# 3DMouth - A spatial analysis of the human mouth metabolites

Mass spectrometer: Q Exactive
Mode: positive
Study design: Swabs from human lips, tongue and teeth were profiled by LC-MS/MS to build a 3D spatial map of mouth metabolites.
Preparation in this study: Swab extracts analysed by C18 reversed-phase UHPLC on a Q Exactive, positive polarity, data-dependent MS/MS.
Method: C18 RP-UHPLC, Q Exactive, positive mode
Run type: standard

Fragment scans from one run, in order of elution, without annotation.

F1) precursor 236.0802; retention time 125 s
111.045, 0.100
155.070, 0.437
163.030, 0.130
169.933, 0.204
173.081, 0.165
183.915, 0.184
193.100, 0.096
201.923, 0.231
203.938, 0.157
213.922, 1.000
214.088, 0.136
214.927, 0.089
219.936, 0.069
231.937, 0.221
236.080, 0.488

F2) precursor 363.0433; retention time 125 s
84.961, 0.049
149.024, 0.052
155.072, 0.075
170.903, 0.048
173.082, 0.183
180.047, 0.051
203.808, 0.047
208.041, 0.153
217.110, 0.056
226.051, 0.073
335.055, 0.202
336.055, 0.060
353.058, 1.000
354.066, 0.097
355.061, 0.051
363.043, 0.447

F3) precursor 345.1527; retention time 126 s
92.012, 0.027
93.927, 0.025
106.110, 0.029
111.045, 0.051
155.072, 0.145
173.083, 0.142
175.224, 0.030
322.865, 0.036
345.151, 1.000

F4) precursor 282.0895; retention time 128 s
89.060, 0.140
92.051, 0.118
108.045, 0.294
109.049, 0.067
122.073, 0.059
124.087, 0.646
125.091, 0.139
133.087, 0.050
158.009, 0.363
159.013, 0.071
193.100, 0.057
205.047, 0.116
206.043, 1.000
207.043, 0.277
219.080, 0.157

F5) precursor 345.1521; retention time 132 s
123.093, 0.052
126.113, 0.024
155.072, 0.137
173.083, 0.058
217.109, 0.028
345.152, 1.000

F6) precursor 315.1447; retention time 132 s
103.076, 0.072
122.060, 0.752
123.092, 0.062
139.087, 1.000
140.091, 0.080
149.062, 0.162
151.088, 0.066
156.013, 0.625
165.067, 0.043
262.168, 0.041
271.032, 0.292

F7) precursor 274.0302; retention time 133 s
92.050, 0.315
93.053, 0.080
108.045, 0.733
109.048, 0.190
110.062, 0.086
118.025, 0.054
156.011, 0.927
157.015, 0.274
158.009, 1.000
159.013, 0.232
274.031, 0.116

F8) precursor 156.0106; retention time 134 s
78.998, 0.068
90.948, 0.056
92.050, 0.219
97.008, 0.372
106.992, 0.389
108.045, 0.291
110.060, 0.116
113.964, 0.179
123.966, 0.045
125.003, 1.000
126.956, 0.133
131.974, 0.118
133.950, 0.071
144.966, 0.106
151.962, 0.041

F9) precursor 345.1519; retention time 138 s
83.051, 0.035
123.094, 0.165
151.088, 0.065
155.072, 0.123
173.083, 0.113
209.792, 0.029
217.109, 0.049
261.256, 0.029
299.152, 0.034
300.157, 0.040
309.270, 0.028
333.127, 0.033
345.152, 1.000

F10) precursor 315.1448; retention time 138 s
89.061, 0.068
97.077, 0.044
103.076, 0.043
122.060, 0.332
139.087, 1.000
140.091, 0.104
149.061, 0.048
151.088, 0.043
156.011, 0.255
165.068, 0.068
177.069, 0.050
271.036, 0.130

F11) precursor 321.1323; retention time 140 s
83.050, 0.009
111.046, 0.042
145.075, 0.014
155.070, 0.089
173.068, 0.012
173.081, 0.090
199.048, 0.064
217.107, 0.171
261.136, 0.008
321.132, 1.000

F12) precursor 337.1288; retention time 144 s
161.068, 1.000
199.051, 0.263
315.888, 0.057
337.134, 0.202

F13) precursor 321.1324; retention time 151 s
111.044, 0.120
129.055, 0.028
155.070, 0.192
173.068, 0.036
173.081, 0.230
199.050, 0.052
199.099, 0.019
217.107, 0.466
261.137, 0.033
321.132, 1.000

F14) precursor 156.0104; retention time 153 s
78.998, 0.069
90.949, 0.045
92.050, 0.116
97.008, 0.358
106.992, 0.396
108.045, 0.173
110.060, 0.082
113.964, 0.199
125.003, 1.000
126.956, 0.108
131.974, 0.111
133.950, 0.063
144.968, 0.099
151.961, 0.053

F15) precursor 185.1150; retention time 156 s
79.022, 0.160
84.960, 0.292
85.030, 0.114
88.022, 0.330
88.970, 0.118
90.948, 0.446
91.957, 0.130
93.037, 0.185
105.935, 0.489
108.960, 0.122
113.965, 0.219
114.973, 0.103
116.974, 0.117
117.981, 0.209
118.944, 0.146
119.976, 0.113
123.946, 0.727
125.963, 0.128
128.951, 0.509
135.945, 0.387
136.953, 0.279
146.961, 0.487
153.956, 0.258
155.070, 0.206
163.115, 0.347
163.940, 0.994
181.951, 0.713
185.115, 1.000

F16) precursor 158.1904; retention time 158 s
78.998, 0.043
88.969, 0.093
90.948, 0.156
97.008, 0.268
105.935, 0.028
106.992, 0.246
107.951, 0.100
108.959, 0.046
113.964, 0.112
114.092, 0.036
114.972, 0.077
125.003, 0.648
125.961, 0.173
128.951, 0.614
131.974, 0.083
135.945, 0.294
146.961, 0.486
153.956, 0.267
158.190, 1.000

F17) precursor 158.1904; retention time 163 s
78.998, 0.031
88.969, 0.065
89.940, 0.021
90.948, 0.089
97.008, 0.176
105.935, 0.019
106.992, 0.149
107.951, 0.059
108.959, 0.029
113.964, 0.074
114.092, 0.028
114.972, 0.054
125.003, 0.392
125.961, 0.098
128.951, 0.348
131.974, 0.051
135.945, 0.192
146.961, 0.289
153.956, 0.150
158.190, 1.000

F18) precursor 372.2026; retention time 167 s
140.068, 0.456
151.087, 1.000
152.091, 0.047
327.112, 0.055
327.152, 0.290

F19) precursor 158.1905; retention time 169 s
78.998, 0.024
88.969, 0.057
90.948, 0.083
97.008, 0.135
105.935, 0.016
106.992, 0.143
107.951, 0.055
108.958, 0.021
113.964, 0.067
114.092, 0.028
114.972, 0.049
125.003, 0.345
125.961, 0.079
128.951, 0.314
131.974, 0.043
135.945, 0.166
146.961, 0.258
153.956, 0.137
158.190, 1.000

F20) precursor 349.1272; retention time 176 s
90.978, 0.105
114.093, 0.079
155.071, 0.071
175.790, 0.058
349.127, 1.000

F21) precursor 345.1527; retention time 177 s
123.093, 0.048
151.088, 0.049
155.072, 0.061
173.070, 0.031
173.083, 0.138
217.110, 0.040
232.931, 0.031
345.151, 1.000

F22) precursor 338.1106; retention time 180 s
141.943, 0.057
162.054, 0.056
199.049, 0.179
315.889, 0.093
338.111, 1.000

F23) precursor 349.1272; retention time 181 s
90.978, 0.114
173.070, 0.069
238.009, 0.058
349.127, 1.000

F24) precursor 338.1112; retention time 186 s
77.916, 0.029
199.051, 0.252
235.114, 0.034
274.980, 0.030
315.893, 0.047
338.110, 1.000

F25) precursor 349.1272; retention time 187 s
173.068, 0.153
174.074, 0.015
199.048, 0.019
349.127, 1.000

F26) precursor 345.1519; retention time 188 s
85.901, 0.023
97.949, 0.022
111.045, 0.029
123.093, 0.110
126.838, 0.025
151.087, 0.531
152.091, 0.058
155.072, 0.123
169.045, 0.028
173.083, 0.111
217.109, 0.036
232.931, 0.023
273.172, 0.026
345.152, 1.000

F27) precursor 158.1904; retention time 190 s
78.997, 0.045
88.969, 0.097
90.948, 0.148
97.008, 0.284
106.992, 0.272
107.951, 0.105
108.958, 0.049
113.964, 0.125
114.092, 0.073
114.972, 0.075
125.003, 0.716
125.961, 0.169
128.951, 0.624
131.974, 0.084
135.945, 0.283
146.961, 0.476
153.956, 0.259
158.190, 1.000

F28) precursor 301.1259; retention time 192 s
155.072, 0.030
194.941, 0.024
301.125, 1.000

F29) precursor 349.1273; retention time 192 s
90.978, 0.006
173.068, 0.140
174.074, 0.018
199.050, 0.013
349.127, 1.000

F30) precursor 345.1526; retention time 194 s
117.132, 0.029
123.093, 0.062
127.076, 0.033
151.089, 0.134
155.072, 0.173
173.070, 0.031
173.083, 0.120
217.110, 0.068
237.065, 0.032
239.867, 0.025
345.151, 1.000

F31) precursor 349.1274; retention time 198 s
90.978, 0.021
94.971, 0.019
102.999, 0.015
155.071, 0.022
173.069, 0.113
208.072, 0.015
260.091, 0.016
349.127, 1.000

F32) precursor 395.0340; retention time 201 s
367.038, 0.557
368.047, 0.084
370.025, 0.112
385.049, 1.000
386.051, 0.191
387.054, 0.063

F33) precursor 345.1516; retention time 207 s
111.045, 0.026
123.093, 0.042
151.088, 0.042
155.073, 0.124
173.083, 0.089
225.184, 0.024
232.932, 0.025
250.943, 0.037
252.765, 0.028
318.101, 0.055
345.152, 1.000

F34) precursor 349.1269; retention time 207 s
90.978, 0.081
95.331, 0.022
113.467, 0.030
126.422, 0.022
173.069, 0.164
349.127, 1.000

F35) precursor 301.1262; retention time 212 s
84.961, 0.027
99.082, 0.031
111.977, 0.022
123.094, 0.020
124.097, 0.020
194.943, 0.120
212.954, 0.067
284.092, 0.156
301.125, 1.000

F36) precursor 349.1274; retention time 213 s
90.978, 0.051
100.945, 0.022
114.093, 0.028
128.977, 0.027
155.072, 0.045
173.071, 0.159
217.110, 0.029
300.924, 0.029
334.104, 0.026
334.145, 0.028
349.127, 1.000

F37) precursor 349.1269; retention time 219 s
90.978, 0.110
113.102, 0.028
155.072, 0.114
173.071, 0.166
181.066, 0.022
191.930, 0.025
217.110, 0.027
294.762, 0.028
349.127, 1.000

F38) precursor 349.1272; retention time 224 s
90.978, 0.146
111.046, 0.026
114.093, 0.058
155.072, 0.059
166.045, 0.025
173.071, 0.126
173.084, 0.055
349.127, 1.000

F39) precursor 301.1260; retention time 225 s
81.071, 0.018
84.961, 0.026
149.890, 0.018
194.943, 0.102
212.936, 0.021
212.954, 0.101
217.958, 0.020
301.125, 1.000

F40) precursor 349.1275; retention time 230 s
79.057, 0.030
90.978, 0.173
114.092, 0.046
130.031, 0.032
155.072, 0.073
173.058, 0.043
173.071, 0.169
349.126, 1.000

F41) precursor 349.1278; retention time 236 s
75.073, 0.031
78.906, 0.030
90.978, 0.173
114.092, 0.055
155.071, 0.044
173.069, 0.056
173.082, 0.050
282.909, 0.054
349.127, 1.000

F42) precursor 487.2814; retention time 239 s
130.159, 1.000
131.164, 0.107
312.123, 0.486
313.129, 0.053

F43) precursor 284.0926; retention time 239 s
84.961, 0.046
89.061, 0.150
133.087, 0.048
156.014, 0.042
164.012, 0.038
175.074, 0.036
228.104, 0.066
269.065, 0.045
277.071, 0.038
284.091, 1.000

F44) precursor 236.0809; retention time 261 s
83.051, 0.099
84.961, 0.106
87.045, 0.075
90.978, 0.058
101.061, 0.085
111.045, 0.112
155.072, 0.973
156.075, 0.087
159.035, 0.067
160.078, 0.052
163.030, 0.381
169.934, 0.116
173.081, 0.346
174.086, 0.082
177.057, 0.087
181.040, 0.106
181.064, 0.069
183.915, 0.211
193.100, 0.273
201.926, 0.202
203.941, 0.227
213.923, 0.812
214.088, 0.213
217.110, 0.206
219.935, 0.075
229.077, 0.087
231.935, 0.092
236.080, 1.000

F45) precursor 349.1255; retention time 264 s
90.978, 0.200
114.092, 0.036
155.072, 0.079
161.126, 0.034
173.070, 0.068
173.083, 0.034
217.109, 0.044
277.790, 0.051
282.910, 0.039
333.283, 0.035
349.127, 1.000

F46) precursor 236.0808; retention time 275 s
83.050, 0.091
84.961, 0.096
89.061, 0.058
101.061, 0.102
103.953, 0.052
111.046, 0.259
119.003, 0.081
149.061, 0.055
155.070, 1.000
156.076, 0.081
163.030, 0.457
164.010, 0.058
173.083, 0.329
177.056, 0.105
179.109, 0.084
181.041, 0.064
183.914, 0.078
193.081, 0.051
193.100, 0.284
201.925, 0.120
203.940, 0.133
213.923, 0.852
214.089, 0.306
217.110, 0.114
218.113, 0.059
229.076, 0.099
236.084, 0.739

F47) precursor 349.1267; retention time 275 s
90.978, 0.181
113.061, 0.118
114.064, 0.033
114.092, 0.041
155.072, 0.060
173.070, 0.062
246.870, 0.026
262.090, 0.030
266.761, 0.027
289.180, 0.030
328.708, 0.028
349.127, 1.000

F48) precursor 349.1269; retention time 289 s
79.898, 0.033
87.046, 0.036
90.978, 0.170
114.092, 0.032
155.071, 0.061
173.070, 0.099
215.061, 0.029
220.936, 0.045
252.072, 0.040
279.236, 0.049
349.127, 1.000

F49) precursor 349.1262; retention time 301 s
90.977, 0.241
91.951, 0.033
114.093, 0.029
133.977, 0.030
155.072, 0.058
173.071, 0.115
184.982, 0.031
216.046, 0.031
217.110, 0.035
236.991, 0.037
282.908, 0.043
314.984, 0.038
349.127, 1.000

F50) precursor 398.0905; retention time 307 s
298.074, 0.081
316.085, 0.789
317.089, 0.145
328.085, 0.080
334.096, 0.359
335.100, 0.072
346.096, 0.081
360.075, 0.065
370.060, 0.139
388.069, 0.061
398.091, 1.000

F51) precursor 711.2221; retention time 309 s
316.086, 0.164
334.096, 0.077
370.059, 0.070
398.091, 1.000
399.094, 0.234
416.101, 0.403
417.105, 0.094
